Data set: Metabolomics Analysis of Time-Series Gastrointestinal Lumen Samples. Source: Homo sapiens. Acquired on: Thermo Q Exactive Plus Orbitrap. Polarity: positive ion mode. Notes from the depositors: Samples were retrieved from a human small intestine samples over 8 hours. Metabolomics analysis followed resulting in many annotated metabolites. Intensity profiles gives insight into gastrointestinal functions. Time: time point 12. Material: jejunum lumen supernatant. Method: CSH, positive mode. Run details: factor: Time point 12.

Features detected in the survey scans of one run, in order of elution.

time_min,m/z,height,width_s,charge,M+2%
1.01,226.2177,2.2e5,24,-,-
1.01,438.3235,1.6e5,3,-,-
1.01,493.4023,1.6e5,6,-,-
1.02,198.1775,2.7e5,8,-,-
1.02,494.1328,1.5e5,5,-,-
1.02,294.2074,1.5e5,3,-,-
1.03,422.3757,1.0e6,5,-,-
1.03,1009.6274,5.2e5,3,1,-
1.03,584.2964,4.8e5,4,-,-
1.03,578.2791,2.8e5,3,1,-
1.03,384.3123,2.6e5,6,-,-
1.03,446.3282,2.1e5,3,-,-
1.03,652.2919,2.0e5,3,-,-
1.03,512.3372,1.9e5,3,-,-
1.03,594.3379,1.4e5,2,-,-
1.04,1083.6441,7.0e5,3,1,-
1.04,308.2572,6.7e5,2,1,-
1.04,142.0828,5.7e5,5,-,-
1.04,142.0863,3.7e5,5,-,-
1.04,532.2822,3.5e5,3,-,-
1.04,315.1969,3.1e5,3,-,-
1.04,606.2986,3.0e5,3,-,-
1.04,658.3111,2.5e5,3,1,-
1.04,1157.6594,2.2e5,2,-,-
1.04,142.3337,1.8e5,4,-,-
1.04,568.5940,1.4e5,3,-,-
1.04,394.2967,1.3e5,2,-,-
1.04,142.3363,1.3e5,7,-,-
1.04,550.3332,1.2e5,3,-,-
1.04,987.6450,2.9e5,2,1,-
1.04,490.3551,2.9e5,4,-,-
1.05,1059.6442,7.5e5,4,1,-
1.05,123.5818,6.2e5,5,-,-
1.05,214.0314,4.5e5,4,-,-
1.05,334.2753,4.2e5,4,-,-
1.05,1133.6594,3.6e5,3,1,43
1.05,123.8298,2.4e5,4,-,-
1.05,702.3775,2.0e5,4,-,-
1.05,123.8326,1.7e5,4,-,-
1.05,267.1729,1.6e5,3,-,-
1.06,123.5789,8.8e5,5,-,-
1.06,304.3010,5.6e5,4,1,-
1.06,386.3277,4.6e5,4,1,-
1.06,582.2985,3.9e5,3,-,-
1.06,329.3175,3.5e5,3,-,-
1.06,634.3121,3.1e5,5,-,-
1.07,182.1910,5.9e5,46,-,-
1.07,369.3491,4.4e5,3,-,-
1.07,1037.6606,1.1e6,2,1,-
1.07,1035.6426,1.0e6,2,1,-
1.07,701.3748,7.3e5,4,-,-
1.07,136.3336,6.6e5,4,-,-
1.07,136.3369,4.8e5,3,-,-
1.07,355.2854,3.1e5,4,-,-
1.07,554.3227,2.7e5,3,-,-
1.07,358.2965,2.6e5,4,-,-
1.07,231.1104,1.5e5,4,-,-
1.07,133.0347,1.3e5,2,-,-
1.08,813.9920,6.5e5,4,2,-
1.08,502.3301,4.2e5,4,-,-
1.08,125.0003,3.8e5,3,-,-
1.08,304.1767,3.4e5,4,-,-
1.08,825.9910,3.1e5,4,2,-
1.08,388.2133,1.8e5,5,-,-
1.08,133.0322,1.2e5,2,-,-
1.09,1073.6572,4.2e5,3,2,-
1.09,539.3152,3.8e5,2,-,-
1.09,544.5826,3.7e5,2,-,-
1.09,503.3337,3.7e5,2,-,-
1.09,526.3313,2.7e5,5,-,-
1.09,798.9804,1.5e5,4,-,-
1.10,520.5673,9.0e5,4,1,-
1.10,130.5870,1.3e5,3,-,-
1.10,520.1246,1.1e6,5,1,-
1.10,130.3335,1.0e6,4,-,-
1.10,130.3367,7.2e5,4,-,-
1.10,135.1021,7.0e5,14,-,-
1.10,604.2940,5.0e5,4,-,-
1.10,523.6331,3.7e5,2,-,-
1.10,517.0809,3.6e5,3,-,-
1.10,1062.1590,3.1e5,3,-,-
1.10,130.5845,1.6e5,4,-,-
1.11,801.9906,7.1e5,2,2,-
1.11,135.5786,1.4e5,5,-,-
1.12,591.3268,7.8e5,3,-,-
1.12,364.2708,6.3e5,3,-,-
1.12,347.2440,4.0e5,3,-,-
1.13,392.3022,6.3e5,3,1,-
1.13,304.1818,2.3e5,4,-,-
1.13,146.9808,1.7e5,1,-,-
1.13,376.2261,3.8e5,3,-,-
1.14,358.2027,1.1e6,3,1,-
1.14,313.1446,6.5e5,3,-,-
1.14,331.1681,4.9e5,3,-,-
1.14,144.9827,2.9e5,5,-,-
1.14,335.1269,2.0e5,2,-,-
1.14,200.1927,1.4e5,3,-,-
1.14,141.1391,1.3e5,3,-,-
1.14,220.9352,1.2e5,2,-,-
1.15,353.2702,2.4e5,5,-,-
